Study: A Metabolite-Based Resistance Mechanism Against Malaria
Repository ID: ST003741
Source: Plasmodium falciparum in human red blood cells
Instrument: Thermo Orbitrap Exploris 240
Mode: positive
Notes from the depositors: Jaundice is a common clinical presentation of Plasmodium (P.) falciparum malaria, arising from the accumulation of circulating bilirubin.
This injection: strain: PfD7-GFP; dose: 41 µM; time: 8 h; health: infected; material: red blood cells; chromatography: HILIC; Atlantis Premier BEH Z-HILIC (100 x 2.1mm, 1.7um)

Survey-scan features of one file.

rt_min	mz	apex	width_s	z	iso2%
11.27	113.1071	3.7e5	37	-	-
11.27	369.0754	1.1e5	7	-	-
11.27	392.1513	5.5e4	7	-	-
11.30	352.0543	1.4e5	11	-	-
11.30	288.1008	7.1e4	7	-	-
11.30	397.2186	6.9e4	6	1	-
11.31	309.0884	9.7e4	6	-	-
11.31	346.0375	5.9e4	10	-	-
11.33	346.0463	2.4e5	8	1	11
11.33	615.1736	1.4e5	6	-	-
11.33	637.1557	9.3e4	7	1	-
11.33	409.1533	6.3e4	6	-	-
11.33	199.1267	6.0e4	9	-	-
11.36	368.0282	7.3e4	11	-	-
11.39	194.1172	3.7e5	20	-	-
11.39	72.0806	2.4e5	43	-	-
11.39	219.0972	9.9e4	8	-	-
11.40	115.1227	3.4e5	42	-	-
11.47	252.1074	1.5e5	7	-	-
11.48	185.9830	4.7e5	27	-	-
11.48	309.1288	1.7e5	8	1	-
11.53	74.0971	2.6e5	4	-	-
11.53	156.1493	2.1e5	10	1	-
11.53	457.1680	1.7e5	9	1	11
11.54	115.1228	3.2e5	6	-	-
11.57	474.1029	3.3e5	7	1	-
11.57	202.2275	5.9e4	56	-	-
11.59	102.1275	1.9e5	21	-	-
11.59	185.6297	8.6e4	9	-	-
11.60	167.0125	3.5e5	43	-	-
11.60	194.1172	3.4e5	4	-	-
11.62	113.1071	3.7e5	6	-	-
11.62	797.1060	6.3e4	6	-	-
11.65	130.1588	4.2e5	45	-	-
11.67	74.0975	1.3e5	5	-	-
11.68	206.6503	7.5e4	18	-	-
11.70	113.1071	3.8e5	6	1	-
11.70	115.1228	3.6e5	28	-	-
11.70	240.1802	1.3e5	74	-	-
11.70	375.2233	7.7e4	8	-	-
